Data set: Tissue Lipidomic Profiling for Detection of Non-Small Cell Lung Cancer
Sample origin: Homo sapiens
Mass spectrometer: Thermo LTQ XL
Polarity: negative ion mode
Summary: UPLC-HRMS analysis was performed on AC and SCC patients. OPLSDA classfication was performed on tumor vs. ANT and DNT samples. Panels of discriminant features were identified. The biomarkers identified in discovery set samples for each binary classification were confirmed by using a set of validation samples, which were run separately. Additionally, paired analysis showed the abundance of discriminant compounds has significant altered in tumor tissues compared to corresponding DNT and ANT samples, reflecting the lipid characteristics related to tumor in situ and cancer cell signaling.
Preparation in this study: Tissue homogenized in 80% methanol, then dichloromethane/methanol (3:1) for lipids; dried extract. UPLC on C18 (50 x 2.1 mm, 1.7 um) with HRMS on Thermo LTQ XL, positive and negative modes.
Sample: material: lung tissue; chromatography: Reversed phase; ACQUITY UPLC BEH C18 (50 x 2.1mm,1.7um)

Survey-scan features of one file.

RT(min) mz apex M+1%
3.42 331.0662 6.3e4 -
3.42 118.0285 5.6e4 -
3.43 893.5401 3.2e5 42
3.45 191.0565 6.1e4 -
3.49 884.5668 2.8e5 54
3.49 461.3638 1.1e5 -
3.49 169.0146 8.0e4 -
3.52 432.3609 4.0e5 31
3.52 691.5040 8.0e4 -
3.54 802.5246 1.4e5 -
3.54 876.5265 9.4e4 -
3.54 875.5291 9.4e4 -
3.54 498.4165 8.7e4 -
3.54 895.5472 6.0e4 -
3.54 237.0778 5.9e4 -
3.56 899.5302 2.7e5 49
3.56 794.5361 6.6e4 -
3.58 767.4874 6.2e5 -
3.58 800.5085 1.8e5 38
3.58 889.5112 1.2e5 -
3.58 848.5660 8.0e4 -
3.58 916.5250 6.8e4 -
3.58 117.0274 6.0e4 -
3.60 694.4674 5.9e5 40
3.60 901.5432 2.9e5 -
3.60 760.4928 1.7e5 -
3.60 717.5202 1.4e5 53
3.60 890.5435 1.0e5 -
3.62 474.3624 3.9e5 32
3.62 236.0285 6.8e4 -
3.62 130.0497 6.2e4 -
3.62 850.5240 5.9e4 -
3.64 636.4617 1.8e5 43
3.64 608.3938 1.2e5 -
3.64 824.5087 1.2e5 -
3.64 648.9146 7.4e4 -
3.64 195.0500 5.8e4 -
3.64 143.0702 5.7e4 -
3.66 730.5033 2.8e5 38
3.66 610.4458 2.2e5 42
3.66 826.5250 1.4e5 -
3.66 720.4833 1.0e5 39
3.66 711.5061 6.5e4 -
3.66 251.0571 5.8e4 -
3.68 802.5611 6.9e4 -
3.68 255.2328 6.9e4 -
3.71 546.3929 1.6e5 -
3.71 827.5640 9.5e4 -
3.71 180.9722 6.3e4 -
3.71 741.4705 6.2e4 -
3.71 879.5048 6.2e4 -
3.75 140.0242 2.7e5 -
3.75 520.3773 2.0e5 31
3.75 888.5960 1.9e5 -
3.75 828.5746 1.2e5 -
3.75 123.0551 5.9e4 -
3.75 1159.6198 5.9e4 -
3.75 846.5490 5.6e4 -
3.78 637.4328 7.1e4 -
3.80 852.5765 9.0e4 40
3.80 742.5026 6.9e4 -
3.80 693.4953 6.5e4 -
3.82 117.0194 1.0e5 -
3.82 209.0824 6.7e4 -
3.82 571.4027 6.3e4 -
3.84 381.3375 5.1e5 25
3.84 820.5706 3.5e5 41
3.84 355.3220 3.5e5 25
3.84 827.5275 7.9e4 -
3.84 779.5556 7.2e4 -
3.84 625.4839 6.9e4 -
3.86 753.4573 1.6e5 24
3.86 745.4931 9.1e4 -
3.86 753.5186 7.3e4 -
3.88 828.5391 8.8e4 -
3.88 872.5638 6.2e4 -
3.90 430.3454 1.2e5 -
3.90 854.4963 8.0e4 -
3.90 197.8072 6.3e4 -
3.92 446.3767 5.4e5 27
3.92 867.5195 3.4e5 61
3.92 109.0393 3.4e5 -
3.92 136.0504 2.0e5 -
3.92 1135.6204 1.0e5 68
3.92 950.5332 6.2e4 -
3.95 197.0822 6.5e4 -
3.95 801.5484 6.2e4 -
3.95 208.0257 5.7e4 -
3.99 735.5062 1.1e5 -
3.99 753.4923 9.1e4 -
3.99 705.5195 7.0e4 -
3.99 123.0550 5.7e4 -
4.02 786.4926 2.4e5 39
4.04 1111.6199 2.7e5 63
4.04 837.4905 1.0e5 45
4.06 858.5509 5.8e5 59
4.06 846.5864 5.2e5 54
4.06 104.0240 1.1e5 -
4.06 163.0027 6.6e4 -
4.06 871.5505 6.4e4 -
4.08 930.5688 5.9e4 -
4.08 250.0731 5.8e4 -
4.08 136.8904 5.8e4 -
4.10 905.5194 5.7e5 55
4.10 135.0551 1.0e5 -
4.10 742.5031 8.6e4 -
4.10 134.0459 6.3e4 -
4.12 763.5615 2.8e5 48
4.12 854.5553 5.7e4 -
4.12 248.0822 5.7e4 -
4.14 868.5714 3.4e5 51
4.14 652.4567 2.3e5 38
4.14 369.1211 7.5e4 -
4.14 453.3952 6.4e4 -
4.14 827.5632 6.1e4 -
4.14 174.0116 6.0e4 -
4.14 136.9980 6.0e4 -
4.16 870.5871 3.5e5 46
4.16 173.0810 8.3e4 -
4.19 887.6503 4.3e5 51
4.19 841.5440 1.1e5 -
4.19 779.5568 9.9e4 64
4.19 830.4954 7.3e4 -
4.19 212.8488 6.8e4 -
4.19 297.2434 6.7e4 -
4.19 902.5445 6.5e4 -
4.19 731.5353 6.1e4 -
4.19 112.9882 5.7e4 -
4.23 774.5296 5.3e5 45
4.23 758.5341 1.8e5 -
4.23 870.5456 1.4e5 -
4.23 459.0597 1.2e5 -
4.23 693.5468 1.1e5 49
4.23 768.5195 8.7e4 -
4.23 207.0406 5.7e4 -
4.26 903.4641 1.5e5 108
4.26 189.0297 6.5e4 -
4.26 618.4775 5.9e4 -
4.28 848.5455 2.9e5 57
4.28 802.5251 2.2e5 50
4.28 725.5728 8.0e4 -
4.28 118.9912 6.0e4 -
4.30 695.5626 3.2e5 45
4.30 809.5529 1.2e5 -
4.30 101.0230 6.6e4 -
4.30 218.0512 5.7e4 -
4.30 192.0305 5.7e4 -
4.30 172.8293 5.7e4 -
4.32 156.0556 2.0e5 -
4.32 761.5459 2.0e5 54
4.32 855.5039 1.6e5 58
4.32 316.7391 1.5e5 -
4.32 564.4035 1.2e5 -
4.32 168.8353 9.2e4 -
4.32 207.0504 9.1e4 -
4.32 174.8600 6.8e4 -
4.32 112.9882 6.1e4 -
4.32 125.0343 5.9e4 -
4.34 757.5000 1.0e5 46
4.34 889.5998 9.1e4 -
4.34 733.5224 7.3e4 -
4.36 962.6502 1.5e5 64
4.36 717.4714 1.2e5 -
4.38 469.0212 2.2e5 -
4.38 369.3375 1.6e5 -
4.38 791.5424 6.1e4 -
4.40 946.6553 1.8e5 59
4.40 732.5182 1.2e5 -
4.40 854.5922 1.0e5 57
4.40 1161.6355 1.0e5 70
4.40 887.5074 5.9e4 -
4.43 917.5407 4.7e5 53
4.43 916.6439 1.0e5 -
4.43 872.6008 9.7e4 44
4.43 728.8950 8.6e4 -
4.43 170.0714 8.5e4 -
4.47 831.5020 2.0e5 -
4.47 898.5608 1.3e5 -
4.47 158.0713 6.9e4 -
4.47 208.0257 6.1e4 -
4.47 195.0500 6.1e4 -
4.47 389.1195 5.8e4 -
4.50 788.5250 1.6e5 -
4.50 714.5088 1.1e5 -
4.54 845.5344 4.5e5 53
4.54 787.5224 1.5e5 -
4.54 526.4477 1.3e5 37
4.54 168.0557 9.5e4 -
4.54 869.6393 7.8e4 -
4.54 709.5062 5.8e4 -
4.55 196.9097 9.1e4 -
4.55 781.5718 6.1e4 -
4.55 143.0701 5.9e4 -
4.55 238.0365 5.9e4 -
4.55 700.9084 5.8e4 -
4.57 767.4872 3.1e5 -
4.57 869.5346 2.6e5 -
4.57 659.5123 2.0e5 32
4.57 760.4917 1.1e5 68
4.57 759.5381 8.8e4 -
4.57 196.9835 8.1e4 -
4.57 158.9775 6.5e4 -
4.59 878.5860 1.6e5 -
4.59 899.5298 9.6e4 -
4.59 117.0194 7.9e4 -
4.59 134.0460 7.1e4 -
4.61 695.5112 1.0e5 -
4.61 753.5174 9.4e4 -
4.61 367.2643 7.8e4 -
4.61 902.5474 6.7e4 -
4.63 719.4875 3.6e5 47
4.63 863.5067 5.7e4 -
4.65 1167.7023 3.6e5 75
4.65 552.4636 3.4e5 46
4.65 820.5704 9.7e4 -
4.65 123.0075 7.6e4 -
4.65 725.5729 6.2e4 -
4.65 446.3768 6.1e4 -
4.65 521.3983 5.8e4 -
4.67 720.8978 4.8e5 80
4.67 685.5277 2.3e5 40
4.67 620.4512 1.4e5 36
4.67 735.5231 8.6e4 -
4.67 742.5438 8.0e4 -
4.67 1071.1749 7.2e4 102
4.67 473.2826 6.2e4 -
4.70 813.5379 2.0e5 45
4.70 810.5082 1.3e5 49
4.70 830.5207 9.2e4 -
4.70 467.4109 7.5e4 -
4.70 737.5233 7.0e4 -
4.74 638.4769 3.4e5 48
4.77 889.6657 2.3e5 66
4.77 904.6019 1.3e5 46
4.77 757.4853 9.7e4 -
4.77 865.6021 8.4e4 -
4.77 827.5596 7.2e4 -
4.77 944.6404 7.0e4 -
4.77 678.5550 6.3e4 -
4.77 206.0464 5.9e4 -
4.77 180.0557 5.9e4 -
4.79 209.0660 8.9e4 -
4.79 675.5360 8.3e4 -
4.79 269.2122 7.3e4 -
4.79 117.0190 7.0e4 -
4.81 255.8437 9.1e4 -
4.81 236.1049 7.2e4 -
4.81 205.0511 6.2e4 -
4.81 786.5301 5.7e4 -
4.85 839.5060 1.7e5 48
4.85 318.7373 1.2e5 -
4.87 818.5557 2.0e5 46
4.87 144.0443 1.1e5 -
4.87 215.8370 8.9e4 -
4.87 781.5730 8.8e4 -
4.87 294.1792 7.7e4 -
4.87 165.9050 7.3e4 -
4.91 316.7391 3.0e5 -
4.91 228.7982 7.5e4 -
4.94 224.8031 6.3e5 -
4.94 226.8008 3.7e5 -
4.94 290.0689 3.2e5 -
4.94 207.0305 1.2e5 -
4.97 871.4452 2.7e5 -
4.97 170.0350 2.5e5 -
5.01 134.8933 6.1e5 -
5.01 144.0191 5.2e5 -
5.01 168.0193 5.0e5 -
5.01 948.4012 4.4e5 -
5.01 178.8579 2.8e5 -
5.04 193.1319 6.5e5 -
5.04 844.5224 6.4e5 -
5.04 313.0595 5.9e5 -
5.04 307.0671 4.9e5 -
5.06 116.9986 5.8e5 -
5.08 1136.6216 5.8e5 -
5.08 309.1742 4.9e5 -
5.08 728.5314 4.7e5 -
5.08 242.1759 3.6e5 -
5.10 115.9193 4.8e5 -
5.10 161.0345 3.2e5 -
5.12 770.5391 6.0e5 -
5.12 342.1291 4.9e5 -
5.12 118.0033 3.5e5 -
5.14 311.1687 6.5e5 -
5.14 214.6322 4.8e5 -
5.14 275.9939 3.5e5 -
5.16 146.0348 6.0e5 -
5.16 1199.6360 5.6e5 -
5.16 117.0184 3.4e5 -
5.18 195.0502 5.3e5 -
5.18 121.0029 2.5e5 -
5.21 295.0494 5.4e5 -
5.21 315.0554 5.0e5 -
5.24 133.0129 5.7e5 -
5.24 585.3289 4.7e5 -
5.24 134.8934 4.6e5 -
5.24 180.8586 4.0e5 -
5.24 136.0140 2.6e5 -
5.28 168.0193 6.5e5 -
5.28 954.6007 4.6e5 -
5.28 160.0142 2.6e5 -
5.28 158.9744 2.4e5 -
5.28 266.1512 2.2e5 -
5.28 131.0346 2.0e5 -
5.28 225.0607 1.8e5 -
5.30 1061.6032 6.3e5 76
5.30 313.0596 4.3e5 -
5.30 716.5243 3.6e5 -
5.30 147.0188 2.3e5 -
5.30 353.2002 2.2e5 -
5.30 362.7145 1.4e5 -
5.31 766.5035 4.0e5 -
5.31 323.0790 3.4e5 -
5.31 358.9522 2.5e5 -
5.31 155.0351 2.2e5 -
5.31 135.0187 2.1e5 -
5.31 360.7147 1.5e5 -
5.31 112.0107 9.9e4 -
5.33 959.5686 4.7e5 -
5.33 187.0246 2.0e5 -
5.33 209.8493 1.6e5 -
5.35 785.5337 5.6e5 57
5.35 182.0350 3.5e5 -
5.35 279.0529 3.4e5 -
5.35 248.0822 2.6e5 -
5.35 185.0458 2.3e5 -
5.35 138.0184 1.5e5 -
5.35 957.5536 1.2e5 -
5.37 768.5186 6.1e5 -
5.37 171.0302 2.1e5 -
5.37 351.0742 2.1e5 -
5.37 135.9697 1.6e5 -
5.37 162.0299 1.3e5 -
5.37 111.0186 1.3e5 -
5.37 174.8600 1.3e5 -
5.37 182.8607 1.2e5 -
5.39 943.5191 3.3e5 68
5.39 295.0838 2.3e5 -
5.39 131.0352 2.1e5 -
5.39 947.3887 1.9e5 76
5.39 224.0228 1.6e5 -
5.39 275.0691 1.2e5 -
5.39 781.5233 9.9e4 -
5.39 247.0457 8.6e4 -
5.39 145.0032 8.3e4 -
5.41 862.5436 4.2e5 -
5.41 678.5553 3.2e5 -
5.41 158.0348 3.0e5 -
5.41 209.0462 2.9e5 -
5.41 946.3894 1.3e5 -
5.41 187.0616 1.1e5 -
5.41 944.3860 1.1e5 -
5.41 173.0347 1.1e5 -
5.41 869.4297 9.3e4 -
5.41 895.3682 8.8e4 -
5.41 790.5397 7.9e4 -
5.45 193.0230 4.0e5 -
5.45 969.5347 2.4e5 62
5.45 134.0347 2.3e5 -
5.45 895.4435 1.4e5 -
5.45 171.0665 1.3e5 -
5.45 194.9961 9.3e4 -
5.45 123.0074 9.3e4 -
5.45 176.0456 7.1e4 -
5.48 693.5470 2.4e5 -
5.48 867.6171 1.8e5 42
5.48 613.4795 1.3e5 -
5.48 895.5394 1.2e5 -
5.48 868.5362 1.1e5 -
5.48 740.5483 1.1e5 -
5.48 197.0658 9.2e4 -
5.48 1140.6503 8.8e4 -
5.48 191.0455 6.6e4 -
5.51 794.5384 3.1e5 -
5.51 806.5344 1.8e5 -
5.51 737.4966 1.4e5 -
5.51 867.5410 1.3e5 -
5.51 678.3970 1.1e5 -
5.51 191.1069 8.6e4 -
5.51 164.0342 8.6e4 -
5.53 121.0394 2.8e5 -
5.53 322.0831 1.2e5 -
5.53 221.0463 1.2e5 -
5.53 162.9814 7.1e4 -
5.53 113.0230 6.8e4 -
5.55 212.8489 1.3e5 -
5.55 223.0620 1.3e5 -
5.55 367.2643 9.0e4 -
5.55 846.4312 6.4e4 -
5.57 917.3844 9.0e4 -
5.57 189.0298 7.6e4 -
5.57 835.5687 7.0e4 -
5.57 211.8496 5.8e4 -
5.59 921.3841 1.6e5 -
5.59 843.5193 1.2e5 -
5.59 174.0663 7.7e4 -
5.59 179.0351 6.8e4 -
5.59 190.0250 6.7e4 -
5.61 919.5186 2.5e5 50
